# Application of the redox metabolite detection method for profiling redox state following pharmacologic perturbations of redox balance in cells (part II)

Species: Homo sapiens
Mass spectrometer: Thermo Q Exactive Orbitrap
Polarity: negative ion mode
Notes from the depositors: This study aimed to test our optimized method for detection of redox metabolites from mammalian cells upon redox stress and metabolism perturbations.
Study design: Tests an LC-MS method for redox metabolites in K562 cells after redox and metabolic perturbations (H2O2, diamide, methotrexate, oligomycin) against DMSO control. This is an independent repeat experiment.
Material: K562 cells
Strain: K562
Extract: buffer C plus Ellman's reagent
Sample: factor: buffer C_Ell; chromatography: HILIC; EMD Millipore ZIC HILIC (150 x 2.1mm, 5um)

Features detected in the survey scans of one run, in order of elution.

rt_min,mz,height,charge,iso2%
9.04,407.168,5.8e4,-,-
9.04,235.046,5.7e4,-,-
9.04,720.065,5.7e4,-,-
9.06,239.065,1.3e5,-,-
9.06,662.606,1.2e5,-,-
9.06,313.062,1.2e5,-,-
9.06,308.036,7.7e4,-,-
9.06,227.065,5.7e4,-,-
9.08,288.076,6.2e5,1,-
9.08,381.032,3.6e5,1,-
9.08,395.969,2.8e5,-,-
9.08,347.026,2.4e5,-,-
9.08,231.099,2.3e5,-,-
9.08,831.157,2.3e5,-,-
9.08,203.021,2.1e5,-,-
9.08,73.568,2.1e5,-,-
9.08,380.048,2.0e5,-,-
9.08,169.014,2.0e5,-,-
9.08,698.083,1.9e5,1,-
9.08,663.152,1.8e5,1,5
9.08,287.017,1.7e5,-,-
9.08,336.105,1.6e5,-,-
9.08,88.988,1.4e5,-,-
9.08,402.166,1.4e5,-,-
9.08,336.095,1.4e5,-,-
9.08,523.099,1.3e5,-,-
9.08,297.883,1.2e5,-,-
9.08,576.032,1.2e5,-,-
9.08,86.025,1.1e5,-,-
9.08,254.078,1.1e5,-,-
9.08,185.987,1.0e5,-,-
9.08,93.035,9.9e4,-,-
9.08,158.127,9.3e4,-,-
9.08,684.089,8.9e4,-,-
9.08,607.940,8.2e4,-,-
9.08,365.136,8.0e4,-,-
9.08,74.991,7.9e4,-,-
9.08,275.013,7.8e4,-,-
9.08,309.110,6.7e4,-,-
9.08,431.106,6.5e4,-,-
9.08,229.959,6.1e4,-,-
9.08,369.029,6.0e4,-,-
9.08,274.094,5.9e4,-,-
9.10,282.029,1.8e5,-,-
9.10,314.113,1.4e5,-,-
9.10,493.125,1.3e5,-,-
9.10,304.071,9.9e4,-,-
9.10,362.078,9.6e4,-,-
9.12,167.044,1.0e6,-,-
9.12,313.114,6.8e5,-,-
9.12,363.075,4.2e5,-,-
9.12,275.089,4.0e5,-,-
9.12,316.035,3.4e5,-,-
9.12,73.570,2.9e5,-,-
9.12,276.064,2.4e5,-,-
9.12,339.058,2.3e5,-,-
9.12,80.965,2.1e5,-,-
9.12,257.078,2.1e5,-,-
9.12,121.041,1.9e5,-,-
9.12,241.012,1.4e5,-,-
9.12,235.122,1.3e5,-,-
9.12,558.066,1.3e5,1,-
9.12,254.034,1.3e5,-,-
9.12,305.065,1.2e5,-,-
9.12,316.017,9.5e4,-,-
9.12,623.726,8.2e4,2,-
9.12,314.019,7.9e4,-,-
9.12,356.150,7.9e4,-,-
9.12,298.024,7.7e4,-,-
9.12,391.033,7.4e4,-,-
9.12,459.170,7.0e4,-,-
9.12,297.071,7.0e4,-,-
9.12,515.089,6.4e4,-,-
9.12,329.079,6.3e4,-,-
9.12,356.052,6.2e4,-,-
9.12,432.129,6.1e4,-,-
9.12,333.047,5.8e4,-,-
9.14,292.059,3.9e5,-,-
9.14,341.074,1.1e5,-,-
9.14,390.049,8.9e4,-,-
9.14,366.068,6.2e4,-,-
9.15,146.059,7.5e5,-,-
9.15,218.067,6.4e5,-,-
9.15,109.041,5.4e5,-,-
9.15,382.064,3.9e5,-,-
9.15,375.038,3.9e5,1,-
9.15,87.045,3.0e5,-,-
9.15,125.036,2.7e5,-,-
9.15,808.176,2.6e5,-,-
9.15,665.112,1.2e5,-,-
9.15,349.042,1.2e5,-,-
9.15,381.111,1.1e5,-,-
9.15,223.029,8.7e4,-,-
9.15,492.875,7.7e4,-,-
9.15,261.151,7.6e4,-,-
9.15,293.099,7.0e4,-,-
9.15,395.065,6.9e4,-,-
9.15,245.078,6.7e4,-,-
9.17,343.077,3.9e5,-,-
9.19,145.056,5.5e5,-,-
9.19,478.069,2.4e5,1,-
9.19,264.160,1.7e5,-,-
9.19,506.097,1.7e5,-,-
9.19,297.048,1.6e5,-,-
9.19,256.237,1.3e5,-,-
9.19,259.057,1.2e5,-,-
9.19,305.051,1.2e5,1,-
9.19,286.979,1.1e5,-,-
9.19,581.102,1.1e5,-,-
9.21,369.057,2.8e5,1,-
9.22,341.052,6.3e5,-,-
9.22,273.092,3.8e5,-,-
9.22,500.054,2.1e5,-,-
9.26,125.006,9.5e5,-,-
9.26,79.957,7.4e5,-,-
9.26,335.096,3.1e5,-,-
9.26,395.969,2.7e5,-,-
9.26,407.013,2.5e5,-,-
9.28,251.018,4.1e5,-,-
9.28,501.047,1.3e5,-,-
9.29,86.001,8.9e5,-,-
9.29,624.069,5.6e5,1,14
9.29,229.977,5.0e5,-,-
9.31,471.106,7.0e4,-,-
9.33,175.075,9.8e5,-,-
9.33,131.035,8.7e5,-,-
9.33,231.063,6.7e5,-,-
9.33,300.058,4.1e5,-,-
9.35,647.140,1.5e5,1,-
9.35,521.034,1.4e5,1,-
9.35,646.052,7.0e4,-,-
9.35,596.121,5.7e4,-,-
9.37,157.014,1.0e6,-,-
9.37,73.030,9.7e5,-,-
9.37,350.050,7.7e5,-,-
9.37,300.053,4.7e5,-,-
9.37,375.045,4.0e5,-,-
9.38,351.080,2.7e5,1,-
9.38,351.040,2.3e5,-,-
9.38,386.114,6.1e4,-,-
9.40,173.009,8.6e5,-,-
9.40,161.046,7.4e5,-,-
9.40,88.040,6.9e5,-,-
9.40,375.015,5.8e5,1,-
9.40,549.059,4.5e5,-,-
9.40,323.025,4.0e5,-,-
9.42,351.028,9.9e4,-,-
9.42,498.042,8.1e4,-,-
9.44,458.082,5.6e5,-,-
9.44,253.002,5.0e5,-,-
9.44,565.038,4.6e5,1,3
9.44,487.202,3.9e5,-,-
9.44,72.993,3.9e5,-,-
9.44,364.992,3.2e5,-,-
9.46,393.014,1.7e5,-,-
9.46,514.019,1.4e5,-,-
9.46,550.062,8.5e4,-,-
9.46,234.992,5.9e4,-,-
9.46,647.163,5.7e4,-,-
9.47,117.008,8.6e5,-,-
9.47,261.073,3.7e5,-,-
9.47,478.069,3.4e5,1,-
9.47,473.186,3.1e5,-,-
9.47,395.969,2.6e5,-,-
9.49,520.036,8.9e4,-,-
9.49,698.181,6.7e4,1,-
9.49,372.032,5.7e4,-,-
9.51,175.047,9.8e5,-,-
9.51,207.015,7.1e5,-,-
9.51,197.007,6.2e5,-,-
9.51,315.013,5.0e5,1,-
9.51,571.055,3.9e5,1,-
9.51,529.087,3.0e5,1,-
9.51,603.085,2.9e5,-,-
9.51,500.051,2.7e5,-,-
9.51,339.201,2.5e5,-,-
9.51,256.236,2.5e5,-,-
9.51,395.022,2.2e5,-,-
9.51,376.006,1.7e5,-,-
9.53,573.032,1.5e5,1,-
9.53,663.154,8.7e4,1,-
9.54,182.009,8.5e5,-,-
9.54,138.020,6.2e5,-,-
9.54,396.999,3.1e5,-,-
9.54,389.015,2.5e5,-,-
9.54,501.217,2.4e5,-,-
9.54,361.048,2.3e5,-,-
9.54,342.055,2.0e5,-,-
9.54,295.885,1.9e5,-,-
9.54,306.986,1.5e5,-,-
9.54,393.049,1.4e5,-,-
9.54,389.004,1.4e5,-,-
9.56,391.033,1.4e5,-,-
9.56,412.063,6.9e4,-,-
9.58,195.051,7.1e5,-,-
9.58,213.017,3.1e5,-,-
9.58,309.019,2.7e5,1,-
9.58,690.174,2.4e5,1,-
9.58,397.131,2.3e5,1,-
9.58,389.050,2.0e5,-,-
9.58,225.100,1.5e5,-,-
9.58,396.962,1.3e5,-,-
9.58,550.118,1.2e5,1,-
9.58,324.094,1.1e5,-,-
9.58,321.047,9.2e4,-,-
9.58,305.065,9.0e4,-,-
9.60,535.027,4.4e5,1,-
9.60,556.106,1.6e5,-,-
9.62,341.052,9.8e5,-,-
9.62,154.062,7.9e5,-,-
9.62,483.106,4.2e5,1,-
9.62,130.087,2.8e5,-,-
9.62,129.092,2.2e5,-,-
9.62,227.202,2.0e5,-,-
9.62,103.004,1.7e5,-,-
9.62,305.052,1.3e5,-,-
9.62,639.155,1.0e5,-,-
9.62,533.115,8.7e4,-,-
9.62,251.052,8.7e4,-,-
9.62,380.074,7.6e4,-,-
9.62,382.101,7.5e4,-,-
9.62,239.060,7.3e4,-,-
9.62,241.144,7.0e4,-,-
9.63,573.148,2.6e5,1,-
9.65,358.092,1.1e6,1,1
9.65,717.193,6.1e5,1,-
9.65,307.074,4.0e5,-,-
9.65,287.102,3.7e5,-,-
9.65,87.045,2.6e5,-,-
9.65,514.138,2.0e5,-,-
9.65,148.044,1.7e5,-,-
9.65,339.058,1.6e5,-,-
9.65,458.903,1.4e5,-,-
9.65,229.959,1.4e5,-,-
9.65,294.051,1.1e5,-,-
9.65,229.060,8.1e4,-,-
9.65,238.128,8.1e4,-,-
9.65,401.016,7.7e4,-,-
9.65,398.002,7.4e4,-,-
9.65,317.114,7.2e4,-,-
9.65,366.068,6.7e4,-,-
9.65,307.115,6.2e4,-,-
9.67,257.091,3.6e5,-,-
9.67,449.108,8.7e4,-,-
9.69,95.962,9.0e5,-,-
9.69,397.116,8.3e5,1,-
9.69,365.126,7.1e5,1,-
9.69,167.035,6.1e5,-,-
9.69,505.145,5.4e5,1,2
9.69,337.094,5.1e5,1,-
9.69,226.049,4.3e5,-,-
9.69,200.069,4.1e5,-,-
9.69,900.260,3.5e5,-,-
9.69,123.993,3.3e5,-,-
9.69,724.227,2.9e5,-,-
9.69,199.171,2.8e5,-,-
9.69,112.052,2.7e5,-,-
9.69,98.974,2.5e5,-,-
9.69,220.033,2.5e5,-,-
9.69,175.000,2.3e5,-,-
9.69,242.080,1.5e5,-,-
9.69,445.092,1.5e5,-,-
9.69,374.087,1.5e5,-,-
9.69,245.056,1.4e5,-,-
9.69,322.078,1.4e5,-,-
9.69,135.045,1.3e5,-,-
9.69,250.145,1.2e5,-,-
9.69,100.040,1.2e5,-,-
9.69,314.113,1.1e5,-,-
9.69,534.160,1.1e5,-,-
9.69,223.028,9.7e4,-,-
9.69,312.086,7.6e4,-,-
9.69,372.056,6.9e4,-,-
9.69,520.161,6.9e4,-,-
9.69,320.063,6.3e4,-,-
9.71,306.051,1.8e5,-,-
9.71,338.074,7.0e4,-,-
9.72,168.028,6.6e5,-,-
9.72,695.249,6.5e5,1,4
9.72,688.215,6.3e5,1,4
9.72,218.036,4.8e5,-,-
9.72,147.043,4.7e5,-,-
9.72,315.081,4.4e5,-,-
9.72,659.234,2.6e5,1,-
9.72,122.033,2.4e5,-,-
9.72,228.065,2.3e5,-,-
9.72,871.282,2.2e5,-,-
9.72,173.980,2.0e5,-,-
9.72,297.048,1.8e5,-,-
9.72,357.108,1.8e5,-,-
9.72,235.170,1.2e5,-,-
9.72,489.117,9.3e4,-,-
9.72,328.128,7.9e4,-,-
9.72,379.070,7.2e4,-,-
9.72,356.076,7.1e4,-,-
9.72,315.069,6.1e4,-,-
9.72,459.327,5.9e4,-,-
9.76,156.030,9.3e5,-,-
9.76,152.060,4.7e5,-,-
9.76,112.040,4.5e5,-,-
9.76,351.094,3.9e5,1,-
9.76,533.139,3.1e5,1,-
9.76,131.054,3.1e5,-,-
9.76,344.061,2.4e5,-,-
9.76,357.155,1.9e5,-,-
9.76,190.036,1.8e5,-,-
9.76,145.051,1.4e5,-,-
9.76,98.025,1.2e5,-,-
9.76,313.062,1.2e5,-,-
9.76,343.077,1.0e5,-,-
9.76,379.090,8.1e4,-,-
9.76,282.252,8.1e4,-,-
9.76,222.039,7.4e4,-,-
9.76,312.172,7.1e4,-,-
9.76,243.076,7.1e4,-,-
9.76,568.130,6.2e4,-,-
9.79,131.083,9.6e5,-,-
9.79,174.089,7.6e5,-,-
9.79,255.233,5.1e5,1,-
9.79,220.179,2.8e5,-,-
9.79,300.049,1.8e5,-,-
9.79,335.017,7.9e4,-,-
9.79,275.013,7.6e4,-,-
9.79,527.127,6.9e4,-,-
9.79,316.085,5.8e4,-,-
9.79,333.019,5.7e4,-,-
9.83,382.044,9.4e4,-,-
9.83,353.054,9.3e4,-,-
9.83,303.012,9.0e4,-,-
9.83,337.042,7.5e4,-,-
9.83,380.047,7.0e4,-,-
9.83,454.572,6.9e4,-,-
9.83,220.147,5.8e4,-,-
9.87,267.072,5.7e5,1,-
9.87,481.041,3.7e5,2,-
9.87,160.062,3.1e5,-,-
9.87,869.193,2.5e5,-,-
9.87,315.097,1.9e5,-,-
9.87,862.160,1.3e5,-,-
9.87,343.092,1.1e5,-,-
9.87,307.060,9.7e4,-,-
9.87,473.081,8.2e4,-,-
9.87,487.127,8.1e4,-,-
9.87,301.066,7.9e4,-,-
9.87,284.054,7.8e4,-,-
9.87,76.237,7.3e4,-,-
9.87,371.067,6.9e4,-,-
9.87,239.140,6.9e4,-,-
9.87,254.079,6.8e4,-,-
9.87,226.018,6.2e4,-,-
9.87,389.013,5.7e4,-,-
9.87,406.010,5.7e4,-,-
9.88,443.105,9.6e4,-,-
9.90,272.054,9.3e5,1,-
9.90,137.041,4.3e5,-,-
9.90,412.065,3.8e5,1,-
9.90,197.057,3.2e5,-,-
9.90,381.543,2.5e5,-,-
9.90,308.063,1.9e5,-,-
9.90,286.051,1.7e5,-,-
9.90,393.049,1.6e5,-,-
9.90,342.558,1.6e5,-,-
9.90,708.107,1.5e5,-,-
9.90,116.072,1.4e5,-,-
9.90,179.046,1.3e5,-,-
9.90,235.122,1.3e5,-,-
9.90,157.087,1.1e5,-,-
9.90,214.084,1.1e5,-,-
9.90,252.022,1.1e5,-,-
9.90,374.042,1.0e5,-,-
9.90,169.062,9.4e4,-,-
9.90,387.068,9.3e4,-,-
9.90,527.033,7.2e4,-,-
9.90,491.129,7.0e4,-,-
9.90,334.126,6.8e4,-,-
9.90,530.104,6.6e4,-,-
9.94,375.038,4.5e5,1,-
9.94,123.999,3.8e5,-,-
9.94,343.021,3.5e5,-,-
9.94,119.035,2.9e5,-,-
9.94,354.073,2.8e5,1,-
9.94,80.965,2.8e5,-,-
9.94,260.071,2.5e5,1,-
9.94,108.004,2.0e5,-,-
9.94,277.057,1.4e5,-,-
9.94,118.051,1.3e5,-,-
9.94,105.997,1.3e5,-,-
9.94,304.047,1.2e5,-,-
9.94,330.045,1.2e5,-,-
9.94,381.045,1.2e5,-,-
9.94,337.079,1.2e5,-,-
9.94,203.050,1.1e5,-,-
9.94,125.766,9.9e4,-,-
9.94,142.999,9.9e4,-,-
9.94,202.036,8.2e4,-,-
9.94,307.115,7.3e4,-,-
9.94,323.062,6.9e4,-,-
9.94,269.249,6.8e4,-,-
9.94,211.001,6.4e4,-,-
9.94,290.968,6.3e4,-,-
